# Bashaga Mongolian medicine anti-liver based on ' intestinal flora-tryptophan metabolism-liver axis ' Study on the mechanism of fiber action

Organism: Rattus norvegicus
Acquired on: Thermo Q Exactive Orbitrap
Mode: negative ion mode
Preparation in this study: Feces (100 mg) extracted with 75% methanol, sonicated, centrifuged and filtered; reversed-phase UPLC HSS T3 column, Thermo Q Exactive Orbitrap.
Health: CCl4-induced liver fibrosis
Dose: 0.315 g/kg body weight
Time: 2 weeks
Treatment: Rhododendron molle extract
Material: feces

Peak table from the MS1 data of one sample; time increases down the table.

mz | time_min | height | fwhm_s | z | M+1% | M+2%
401.9250 | 10.97 | 1.0e5 | 24 | - | - | -
263.9849 | 10.97 | 1.0e5 | 21 | - | - | -
384.9349 | 10.97 | 1.0e5 | 15 | - | - | -
302.9568 | 10.97 | 8.5e4 | 21 | - | - | -
466.1661 | 10.97 | 8.5e4 | 6 | - | - | -
443.2465 | 10.97 | 8.4e4 | 13 | - | - | -
166.0216 | 10.97 | 8.3e4 | 15 | - | - | -
382.1606 | 10.97 | 7.9e4 | 9 | - | - | -
408.1610 | 10.97 | 7.8e4 | 9 | - | - | -
136.0252 | 10.97 | 7.6e4 | 11 | - | - | -
331.9725 | 10.97 | 6.9e4 | 9 | - | - | -
469.9123 | 10.97 | 6.9e4 | 17 | - | - | -
527.2842 | 10.97 | 3.4e4 | 11 | - | - | -
153.0043 | 10.97 | 3.1e4 | 21 | - | - | -
566.3536 | 11.01 | 5.5e5 | 6 | - | - | -
517.2620 | 11.01 | 4.7e5 | 9 | 1 | 48 | -
429.1943 | 11.01 | 4.3e5 | 9 | - | - | -
458.2945 | 11.01 | 3.8e5 | 6 | - | - | -
383.3163 | 11.01 | 3.1e5 | 11 | 1 | 19 | -
455.2101 | 11.01 | 2.5e5 | 9 | - | - | -
126.9037 | 11.01 | 2.3e5 | 47 | - | - | -
119.9456 | 11.01 | 1.9e5 | 98 | - | - | -
176.8423 | 11.01 | 1.4e5 | 32 | - | - | -
116.9229 | 11.01 | 1.3e5 | 64 | - | - | -
493.2932 | 11.01 | 1.2e5 | 45 | - | - | -
483.2422 | 11.01 | 1.1e5 | 13 | - | - | -
521.2940 | 11.01 | 1.0e5 | 17 | 1 | 25 | -
689.5343 | 11.01 | 7.3e4 | 17 | - | - | -
511.3074 | 11.01 | 7.3e4 | 11 | - | - | -
116.8938 | 11.01 | 7.1e4 | 13 | - | - | -
303.0299 | 11.01 | 5.2e4 | 17 | - | - | -
575.2678 | 11.04 | 5.2e5 | 9 | - | - | -
473.3631 | 11.04 | 1.2e5 | 11 | - | - | -
543.3307 | 11.04 | 1.2e5 | 9 | - | - | -
495.3143 | 11.04 | 8.9e4 | 30 | - | - | -
136.8975 | 11.04 | 7.0e4 | 28 | - | - | -
216.9438 | 11.04 | 5.7e4 | 13 | - | - | -
417.3371 | 11.08 | 5.7e5 | 19 | 1 | 33 | -
467.3281 | 11.08 | 1.1e5 | 11 | 1 | 42 | -
463.3423 | 11.08 | 8.5e4 | 11 | - | - | -
613.4438 | 11.08 | 6.9e4 | 24 | - | - | -
512.3055 | 11.08 | 5.9e4 | 13 | - | - | -
359.8625 | 11.08 | 5.1e4 | 9 | - | - | -
145.0502 | 11.08 | 4.8e4 | 17 | - | - | -
486.9028 | 11.08 | 4.2e4 | 19 | - | - | -
503.8929 | 11.08 | 4.2e4 | 15 | - | - | -
433.3321 | 11.11 | 3.9e5 | 9 | - | - | -
366.3011 | 11.11 | 1.6e5 | 13 | - | - | -
547.0704 | 11.11 | 1.3e5 | 15 | 1 | 34 | -
350.9279 | 11.11 | 1.1e5 | 41 | - | - | -
463.3792 | 11.11 | 9.9e4 | 15 | - | - | -
150.8884 | 11.11 | 9.4e4 | 41 | - | - | -
505.2991 | 11.11 | 7.8e4 | 17 | - | - | -
115.9533 | 11.11 | 7.7e4 | 15 | - | - | -
115.9126 | 11.11 | 5.8e4 | 26 | - | - | -
208.9764 | 11.11 | 4.4e4 | 19 | - | - | -
340.8991 | 11.11 | 4.0e4 | 15 | - | - | -
376.8525 | 11.11 | 4.0e4 | 58 | - | - | -
437.2361 | 11.15 | 9.7e4 | 11 | - | - | -
202.9055 | 11.15 | 9.7e4 | 43 | - | - | -
387.9344 | 11.15 | 9.2e4 | 45 | - | - | -
495.2782 | 11.15 | 6.5e4 | 32 | - | - | -
435.9051 | 11.15 | 6.1e4 | 30 | - | - | -
214.9526 | 11.15 | 5.7e4 | 24 | - | - | -
748.9303 | 11.15 | 5.1e4 | 24 | - | - | -
453.3136 | 11.15 | 4.5e4 | 13 | - | - | -
352.9052 | 11.15 | 4.3e4 | 34 | - | - | -
146.9205 | 11.19 | 1.6e5 | 15 | - | - | -
295.9225 | 11.19 | 8.1e4 | 32 | - | - | -
409.3316 | 11.19 | 7.3e4 | 9 | - | - | -
121.9427 | 11.19 | 7.1e4 | 28 | - | - | -
118.8982 | 11.19 | 6.6e4 | 17 | - | - | -
462.3666 | 11.19 | 5.0e4 | 13 | - | - | -
691.3855 | 11.19 | 3.8e4 | 22 | - | - | -
393.8428 | 11.19 | 3.8e4 | 28 | - | - | -
120.8953 | 11.19 | 3.2e4 | 17 | - | - | -
429.1734 | 11.22 | 3.4e5 | 9 | 1 | 37 | -
412.2886 | 11.22 | 1.1e5 | 15 | - | - | -
455.2101 | 11.22 | 8.2e4 | 9 | - | - | -
363.9870 | 11.22 | 7.7e4 | 54 | - | - | -
375.1846 | 11.22 | 6.4e4 | 13 | - | - | -
204.9238 | 11.22 | 5.4e4 | 28 | - | - | -
304.9370 | 11.22 | 4.7e4 | 17 | - | - | -
236.9491 | 11.22 | 4.7e4 | 11 | - | - | -
549.3638 | 11.26 | 5.2e5 | 9 | 1 | 32 | -
591.4624 | 11.26 | 2.8e5 | 32 | 1 | 43 | -
566.3536 | 11.26 | 2.5e5 | 9 | - | - | -
367.2637 | 11.26 | 1.1e5 | 7 | - | - | -
223.8403 | 11.26 | 1.0e5 | 30 | - | - | -
367.9179 | 11.26 | 8.9e4 | 36 | - | - | -
415.3214 | 11.26 | 6.6e4 | 11 | - | - | -
357.8892 | 11.26 | 6.3e4 | 11 | - | - | -
348.9625 | 11.26 | 4.6e4 | 11 | - | - | -
213.9903 | 11.26 | 4.0e4 | 21 | - | - | -
405.1733 | 11.29 | 4.9e5 | 9 | 1 | 22 | -
313.2380 | 11.29 | 1.4e5 | 11 | - | - | -
477.2675 | 11.29 | 6.2e4 | 34 | - | - | -
191.1068 | 11.29 | 4.0e4 | 23 | - | - | -
239.1283 | 11.29 | 3.3e4 | 21 | - | - | -
567.4622 | 11.33 | 5.2e5 | 9 | 1 | 40 | -
286.8835 | 11.33 | 1.3e5 | 47 | - | - | -
493.7681 | 11.33 | 4.3e4 | 32 | - | - | -
220.8457 | 11.33 | 3.9e4 | 32 | - | - | -
376.8766 | 11.33 | 3.8e4 | 19 | - | - | -
643.5255 | 11.33 | 3.6e4 | 9 | - | - | -
417.3370 | 11.37 | 3.2e5 | 13 | - | - | -
284.8409 | 11.37 | 1.6e5 | 34 | 1 | 31 | -
463.3426 | 11.37 | 1.3e5 | 11 | - | - | -
324.2539 | 11.37 | 1.0e5 | 6 | - | - | -
519.2782 | 11.37 | 7.8e4 | 15 | - | - | -
227.9059 | 11.37 | 6.3e4 | 38 | - | - | -
495.4414 | 11.37 | 6.0e4 | 32 | - | - | -
485.3243 | 11.37 | 5.8e4 | 9 | - | - | -
282.9405 | 11.37 | 5.7e4 | 32 | - | - | -
314.8346 | 11.37 | 5.1e4 | 34 | - | - | -
225.1489 | 11.37 | 4.4e4 | 17 | - | - | -
266.9844 | 11.37 | 4.3e4 | 32 | - | - | -
391.2849 | 11.37 | 3.8e4 | 11 | - | - | -
219.8715 | 11.37 | 3.5e4 | 13 | - | - | -
202.8564 | 11.40 | 1.1e5 | 26 | - | - | -
323.8129 | 11.40 | 1.1e5 | 32 | - | - | -
366.3012 | 11.40 | 8.6e4 | 6 | - | - | -
443.3139 | 11.40 | 6.8e4 | 9 | - | - | -
408.7904 | 11.40 | 6.4e4 | 21 | - | - | -
130.0398 | 11.40 | 4.0e4 | 32 | - | - | -
578.7452 | 11.40 | 3.9e4 | 17 | - | - | -
478.8204 | 11.40 | 3.8e4 | 28 | - | - | -
222.8401 | 11.44 | 2.8e5 | 41 | - | - | -
481.2989 | 11.44 | 2.0e5 | 26 | 1 | 34 | -
499.3097 | 11.44 | 1.9e5 | 23 | 1 | 43 | -
480.2417 | 11.44 | 1.1e5 | 11 | - | - | -
300.2623 | 11.44 | 6.7e4 | 17 | - | - | -
467.8429 | 11.44 | 3.5e4 | 23 | - | - | -
468.2417 | 11.47 | 2.1e5 | 6 | - | - | -
198.8635 | 11.47 | 1.9e5 | 45 | - | - | -
314.8784 | 11.47 | 1.9e5 | 26 | - | - | -
484.8333 | 11.47 | 1.2e5 | 21 | - | - | -
399.8557 | 11.47 | 9.8e4 | 21 | - | - | -
669.5086 | 11.47 | 8.5e4 | 15 | - | - | -
269.2120 | 11.47 | 6.1e4 | 8 | - | - | -
436.3037 | 11.47 | 5.1e4 | 8 | - | - | -
332.9318 | 11.51 | 5.5e4 | 34 | - | - | -
195.8101 | 11.51 | 5.5e4 | 19 | - | - | -
105.9590 | 11.54 | 2.5e5 | 36 | - | - | -
530.3092 | 11.54 | 2.3e5 | 6 | - | - | -
545.2571 | 11.54 | 2.2e5 | 8 | - | - | -
513.3196 | 11.54 | 1.9e5 | 6 | - | - | -
313.8360 | 11.54 | 1.9e5 | 36 | - | - | -
253.7935 | 11.54 | 1.2e5 | 8 | - | - | -
155.8644 | 11.54 | 1.2e5 | 15 | - | - | -
186.9104 | 11.54 | 8.9e4 | 36 | - | - | -
255.7906 | 11.54 | 7.7e4 | 8 | - | - | -
543.3352 | 11.54 | 7.1e4 | 17 | - | - | -
310.8415 | 11.54 | 7.1e4 | 28 | - | - | -
244.8483 | 11.54 | 5.1e4 | 51 | - | - | -
397.8133 | 11.54 | 4.8e4 | 23 | - | - | -
199.8042 | 11.54 | 4.5e4 | 28 | - | - | -
237.8166 | 11.54 | 4.4e4 | 28 | - | - | -
511.3092 | 11.58 | 5.1e5 | 15 | 1 | 30 | -
201.8581 | 11.58 | 4.5e5 | 45 | 1 | 9 | -
299.2588 | 11.58 | 3.2e5 | 17 | - | - | -
371.8608 | 11.58 | 1.8e5 | 51 | - | - | -
235.8194 | 11.58 | 1.4e5 | 19 | - | - | -
467.4100 | 11.58 | 7.9e4 | 19 | - | - | -
374.8794 | 11.58 | 7.8e4 | 56 | - | - | -
197.8071 | 11.58 | 6.5e4 | 13 | - | - | -
596.2862 | 11.58 | 6.4e4 | 8 | - | - | -
199.9107 | 11.58 | 6.0e4 | 8 | - | - | -
355.3217 | 11.58 | 5.3e4 | 15 | - | - | -
426.8010 | 11.58 | 4.7e4 | 11 | - | - | -
234.8193 | 11.61 | 5.8e5 | 36 | - | - | -
236.8165 | 11.61 | 1.9e5 | 41 | - | - | -
153.8674 | 11.61 | 1.2e5 | 26 | - | - | -
497.2935 | 11.61 | 1.2e5 | 13 | - | - | -
199.8502 | 11.61 | 1.1e5 | 51 | - | - | -
541.8158 | 11.61 | 9.7e4 | 41 | - | - | -
232.8248 | 11.61 | 9.5e4 | 17 | - | - | -
245.0023 | 11.61 | 7.7e4 | 23 | - | - | -
481.3326 | 11.61 | 5.1e4 | 21 | - | - | -
528.2414 | 11.65 | 4.1e5 | 8 | 1 | 40 | -
617.5103 | 11.65 | 3.1e5 | 21 | 1 | 37 | -
491.3120 | 11.65 | 2.9e5 | 8 | 1 | 28 | -
216.8797 | 11.65 | 2.5e5 | 30 | - | - | -
353.1636 | 11.65 | 2.3e5 | 13 | - | - | -
431.1887 | 11.65 | 1.9e5 | 8 | - | - | -
513.2931 | 11.65 | 1.5e5 | 8 | - | - | -
138.8888 | 11.65 | 1.3e5 | 32 | - | - | -
600.5203 | 11.65 | 1.3e5 | 13 | - | - | -
218.8757 | 11.65 | 1.2e5 | 13 | - | - | -
435.3469 | 11.65 | 1.1e5 | 11 | - | - | -
118.8983 | 11.65 | 1.1e5 | 19 | - | - | -
339.1994 | 11.65 | 9.9e4 | 34 | - | - | -
498.2969 | 11.65 | 8.5e4 | 8 | - | - | -
218.8243 | 11.65 | 7.8e4 | 32 | - | - | -
747.3763 | 11.65 | 7.2e4 | 6 | - | - | -
160.9343 | 11.65 | 6.7e4 | 8 | - | - | -
301.0329 | 11.65 | 3.4e4 | 19 | - | - | -
457.3278 | 11.68 | 4.0e5 | 17 | 1 | 29 | -
115.9150 | 11.68 | 2.7e5 | 23 | - | - | -
146.9206 | 11.68 | 2.1e5 | 47 | - | - | -
115.8857 | 11.68 | 1.3e5 | 34 | - | - | -
116.9230 | 11.68 | 1.2e5 | 17 | - | - | -
643.5255 | 11.68 | 1.1e5 | 11 | - | - | -
176.8423 | 11.68 | 1.1e5 | 13 | - | - | -
115.9248 | 11.68 | 9.2e4 | 84 | - | - | -
467.3178 | 11.68 | 6.7e4 | 17 | - | - | -
180.9993 | 11.68 | 6.5e4 | 15 | - | - | -
128.9272 | 11.68 | 5.9e4 | 13 | - | - | -
194.9049 | 11.68 | 5.0e4 | 9 | - | - | -
142.9278 | 11.72 | 3.7e5 | 81 | - | - | -
115.9519 | 11.72 | 8.8e4 | 39 | - | - | -
163.0250 | 11.72 | 6.0e4 | 39 | - | - | -
404.9244 | 11.72 | 5.0e4 | 26 | - | - | -
519.2779 | 11.76 | 4.4e5 | 6 | 1 | 47 | -
455.3294 | 11.76 | 2.6e5 | 9 | - | - | -
456.8385 | 11.76 | 1.7e5 | 43 | - | - | -
507.3141 | 11.76 | 9.3e4 | 39 | - | - | -
356.9562 | 11.76 | 6.9e4 | 15 | - | - | -
200.9538 | 11.76 | 6.5e4 | 13 | - | - | -
459.8572 | 11.76 | 5.4e4 | 23 | - | - | -
763.5374 | 11.76 | 5.2e4 | 36 | - | - | -
601.5225 | 11.76 | 4.7e4 | 15 | - | - | -
445.3683 | 11.79 | 2.3e5 | 17 | - | - | -
479.3093 | 11.79 | 1.1e5 | 11 | - | - | -
180.8409 | 11.79 | 9.4e4 | 15 | - | - | -
235.8432 | 11.79 | 3.9e4 | 30 | - | - | -
417.3370 | 11.83 | 2.5e5 | 6 | - | - | -
130.9277 | 11.83 | 1.1e5 | 28 | - | - | -
134.8880 | 11.83 | 7.8e4 | 11 | - | - | -
379.1791 | 11.86 | 4.1e5 | 13 | - | - | -
494.2576 | 11.86 | 3.1e5 | 19 | - | - | -
573.4518 | 11.86 | 1.6e5 | 15 | - | - | -
178.8427 | 11.86 | 1.5e5 | 32 | - | - | -
400.1472 | 11.86 | 1.4e5 | 13 | - | - | -
762.5345 | 11.86 | 1.3e5 | 24 | - | - | -
259.9501 | 11.86 | 1.2e5 | 17 | - | - | -
397.1677 | 11.86 | 7.8e4 | 9 | - | - | -
270.7782 | 11.86 | 7.3e4 | 9 | - | - | -
615.4939 | 11.86 | 3.8e4 | 22 | - | - | -
587.4664 | 11.86 | 3.5e4 | 19 | - | - | -
162.9126 | 11.90 | 5.5e5 | 37 | - | - | -
163.9108 | 11.90 | 1.3e5 | 41 | - | - | -
598.5158 | 11.90 | 1.2e5 | 13 | - | - | -
574.4532 | 11.90 | 1.2e5 | 13 | - | - | -
202.9281 | 11.90 | 1.2e5 | 24 | - | - | -
491.2833 | 11.90 | 8.3e4 | 11 | - | - | -
240.9016 | 11.90 | 7.9e4 | 22 | - | - | -
716.5057 | 11.90 | 6.2e4 | 15 | - | - | -
590.4497 | 11.90 | 5.6e4 | 30 | - | - | -
537.3246 | 11.90 | 3.3e4 | 24 | - | - | -
121.0281 | 11.94 | 4.9e5 | 15 | 1 | 5 | -
160.0239 | 11.94 | 4.3e5 | 17 | - | - | -
137.0092 | 11.94 | 3.4e5 | 39 | - | - | -
248.9213 | 11.94 | 3.4e5 | 11 | - | - | -
102.9306 | 11.94 | 2.4e5 | 54 | - | - | -
356.0469 | 11.94 | 2.4e5 | 15 | - | - | -
133.9223 | 11.94 | 2.4e5 | 34 | - | - | -
479.2832 | 11.94 | 2.0e5 | 69 | - | - | -
653.5099 | 11.94 | 1.8e5 | 15 | 1 | 27 | -
204.9311 | 11.94 | 1.4e5 | 15 | - | - | -
631.5255 | 11.94 | 1.2e5 | 9 | - | - | -
177.9075 | 11.94 | 8.6e4 | 43 | - | - | -
221.8738 | 11.94 | 8.2e4 | 22 | - | - | -
463.1592 | 11.94 | 8.1e4 | 11 | - | - | -
589.4790 | 11.94 | 8.0e4 | 11 | - | - | -
654.4572 | 11.94 | 7.9e4 | 22 | - | - | -
184.9138 | 11.94 | 7.8e4 | 13 | - | - | -
223.8717 | 11.94 | 7.2e4 | 15 | - | - | -
158.9380 | 11.94 | 6.9e4 | 15 | - | - | -
410.1762 | 11.94 | 3.6e4 | 17 | - | - | -
126.9037 | 11.97 | 5.5e5 | 75 | - | - | -
264.9443 | 11.97 | 4.0e5 | 15 | - | - | -
115.9228 | 11.97 | 2.6e5 | 36 | - | - | -
525.3251 | 11.97 | 2.4e5 | 11 | - | - | -
328.0518 | 11.97 | 1.9e5 | 15 | - | - | -
673.5401 | 11.97 | 1.7e5 | 9 | - | - | -
521.2568 | 11.97 | 1.6e5 | 17 | - | - | -
452.8959 | 11.97 | 1.6e5 | 9 | - | - | -
457.3684 | 11.97 | 1.2e5 | 11 | - | - | -
159.8856 | 11.97 | 1.1e5 | 17 | - | - | -
136.9732 | 11.97 | 1.1e5 | 9 | - | - | -
171.9094 | 11.97 | 9.1e4 | 11 | - | - | -
216.9438 | 11.97 | 9.0e4 | 11 | - | - | -
745.5452 | 11.97 | 7.9e4 | 17 | - | - | -
149.0092 | 11.97 | 6.7e4 | 19 | - | - | -
537.8726 | 11.97 | 6.5e4 | 15 | - | - | -
153.0043 | 11.97 | 6.0e4 | 11 | - | - | -
134.9205 | 11.97 | 3.7e4 | 79 | - | - | -
779.5621 | 12.01 | 1.9e5 | 11 | 1 | 39 | -
762.5710 | 12.01 | 9.7e4 | 9 | - | - | -
764.8999 | 12.01 | 6.8e4 | 17 | - | - | -
183.9333 | 12.01 | 5.3e4 | 15 | - | - | -
523.3089 | 12.04 | 8.2e4 | 15 | - | - | -
163.9167 | 12.04 | 6.8e4 | 30 | - | - | -
382.9425 | 12.04 | 6.3e4 | 19 | - | - | -
626.7926 | 12.04 | 5.7e4 | 39 | - | - | -
180.8411 | 12.04 | 4.7e4 | 28 | - | - | -
145.9176 | 12.08 | 5.9e4 | 37 | - | - | -
593.4775 | 12.12 | 1.9e5 | 11 | 1 | 40 | -
515.0594 | 12.12 | 1.1e5 | 9 | - | - | -
369.1733 | 12.12 | 1.0e5 | 15 | - | - | -
551.3584 | 12.12 | 6.0e4 | 13 | - | - | -
676.4397 | 12.12 | 4.2e4 | 9 | - | - | -
544.3251 | 12.12 | 4.1e4 | 13 | - | - | -
253.7933 | 12.12 | 4.0e4 | 11 | - | - | -
655.4605 | 12.12 | 3.2e4 | 6 | - | - | -
309.1739 | 12.15 | 3.6e5 | 13 | 1 | 17 | -
517.0565 | 12.15 | 1.5e5 | 9 | 1 | 13 | 68
394.1515 | 12.15 | 5.8e4 | 13 | - | - | -
268.7787 | 12.15 | 5.7e4 | 32 | - | - | -
509.2932 | 12.15 | 4.9e4 | 11 | - | - | -
149.9904 | 12.15 | 4.4e4 | 19 | - | - | -
511.3092 | 12.19 | 4.1e5 | 15 | 1 | 36 | -
596.2867 | 12.19 | 7.3e4 | 13 | - | - | -
557.3144 | 12.19 | 6.2e4 | 13 | - | - | -
453.3947 | 12.19 | 4.0e4 | 15 | - | - | -
119.0236 | 12.19 | 3.7e4 | 11 | - | - | -
824.7428 | 12.19 | 3.5e4 | 13 | - | - | -
515.3524 | 12.22 | 1.8e5 | 7 | - | - | -
407.1892 | 12.22 | 1.4e5 | 13 | - | - | -
633.5047 | 12.22 | 7.4e4 | 19 | - | - | -
480.2867 | 12.22 | 5.6e4 | 19 | - | - | -
525.2884 | 12.22 | 5.0e4 | 15 | - | - | -
425.3635 | 12.26 | 2.3e5 | 13 | 1 | 32 | -
397.3317 | 12.26 | 2.3e5 | 9 | 1 | 27 | -
904.8535 | 12.26 | 1.3e5 | 11 | - | - | -
497.2938 | 12.26 | 1.0e5 | 28 | 1 | 19 | -
519.2395 | 12.26 | 9.9e4 | 15 | - | - | -
341.2694 | 12.26 | 9.3e4 | 7 | - | - | -
643.5255 | 12.26 | 6.6e4 | 11 | - | - | -
243.9116 | 12.26 | 5.6e4 | 15 | - | - | -
910.8438 | 12.26 | 4.7e4 | 9 | - | - | -
603.4944 | 12.26 | 4.6e4 | 9 | - | - | -
451.3788 | 12.30 | 4.5e5 | 13 | 1 | 32 | -
906.8508 | 12.30 | 1.7e5 | 11 | 1 | 29 | 58
589.4798 | 12.30 | 1.2e5 | 11 | 1 | 16 | -
902.8564 | 12.30 | 9.3e4 | 9 | - | - | -
614.9517 | 12.30 | 8.1e4 | 26 | - | - | -
383.1892 | 12.30 | 7.5e4 | 17 | - | - | -
551.3040 | 12.30 | 5.8e4 | 13 | - | - | -
604.2164 | 12.30 | 5.0e4 | 11 | - | - | -
708.9376 | 12.30 | 3.7e4 | 17 | - | - | -
318.9250 | 12.30 | 3.5e4 | 11 | - | - | -
117.0186 | 12.30 | 3.4e4 | 17 | - | - | -
617.5100 | 12.33 | 3.4e5 | 15 | 1 | 41 | -
600.5202 | 12.33 | 1.1e5 | 13 | 1 | 37 | -
500.3130 | 12.33 | 6.0e4 | 22 | - | - | -
564.2604 | 12.33 | 4.0e4 | 37 | - | - | -
536.3565 | 12.33 | 3.6e4 | 11 | - | - | -
575.4637 | 12.37 | 3.9e5 | 11 | 1 | 32 | -
121.9982 | 12.37 | 9.5e4 | 22 | - | - | -
558.4738 | 12.37 | 8.9e4 | 9 | - | - | -
227.8297 | 12.37 | 3.8e4 | 34 | - | - | -
180.8894 | 12.37 | 3.3e4 | 22 | - | - | -
192.9338 | 12.40 | 9.7e4 | 28 | - | - | -
521.2574 | 12.40 | 8.5e4 | 13 | - | - | -
362.7139 | 12.40 | 4.9e4 | 26 | - | - | -
888.8576 | 12.40 | 4.3e4 | 9 | - | - | -
507.4408 | 12.40 | 4.0e4 | 13 | - | - | -
334.9740 | 12.40 | 3.7e4 | 15 | - | - | -
408.3480 | 12.44 | 6.4e4 | 9 | - | - | -
615.5304 | 12.44 | 6.0e4 | 19 | 1 | 62 | -
560.9204 | 12.44 | 5.5e4 | 15 | - | - | -
200.9538 | 12.44 | 5.1e4 | 15 | - | - | -
360.7143 | 12.44 | 4.8e4 | 30 | - | - | -
161.8834 | 12.44 | 4.4e4 | 11 | - | - | -
114.0084 | 12.44 | 4.2e4 | 30 | - | - | -
532.9248 | 12.47 | 4.5e5 | 19 | 1 | 11 | 34
366.9395 | 12.47 | 2.9e5 | 19 | - | - | -
467.3198 | 12.47 | 3.9e4 | 19 | - | - | -
133.9983 | 12.47 | 3.7e4 | 32 | - | - | -
169.9985 | 12.51 | 4.3e4 | 34 | - | - | -
244.0006 | 12.51 | 3.6e4 | 19 | - | - | -
174.0009 | 12.51 | 3.3e4 | 13 | - | - | -
220.9479 | 12.55 | 3.7e5 | 45 | - | - | -
558.9238 | 12.55 | 2.1e5 | 15 | - | - | -
121.9982 | 12.55 | 1.5e5 | 30 | - | - | -
144.0191 | 12.55 | 1.0e5 | 45 | - | - | -
368.9367 | 12.55 | 1.0e5 | 17 | - | - | -
390.9034 | 12.55 | 9.9e4 | 34 | - | - | -
118.0033 | 12.55 | 9.4e4 | 39 | - | - | -
560.8579 | 12.55 | 9.3e4 | 17 | - | - | -
249.9196 | 12.55 | 6.3e4 | 19 | - | - | -
303.8833 | 12.55 | 5.9e4 | 17 | - | - | -
190.9370 | 12.55 | 5.6e4 | 13 | - | - | -
725.0580 | 12.55 | 5.1e4 | 24 | - | - | -
467.4099 | 12.55 | 5.0e4 | 17 | - | - | -
318.9250 | 12.55 | 4.0e4 | 13 | - | - | -
739.7650 | 12.55 | 3.8e4 | 28 | - | - | -
258.9429 | 12.55 | 3.7e4 | 15 | - | - | -
266.0430 | 12.55 | 3.4e4 | 24 | - | - | -
223.0254 | 12.55 | 3.2e4 | 13 | - | - | -
179.0353 | 12.55 | 3.2e4 | 15 | - | - | -
202.9509 | 12.55 | 3.2e4 | 11 | - | - | -
106.0033 | 12.58 | 2.4e5 | 34 | - | - | -
199.0252 | 12.58 | 1.0e5 | 34 | - | - | -
505.2629 | 12.58 | 7.5e4 | 11 | - | - | -
211.0254 | 12.58 | 6.9e4 | 26 | - | - | -
211.8819 | 12.58 | 5.9e4 | 30 | - | - | -
175.0251 | 12.58 | 5.6e4 | 28 | - | - | -
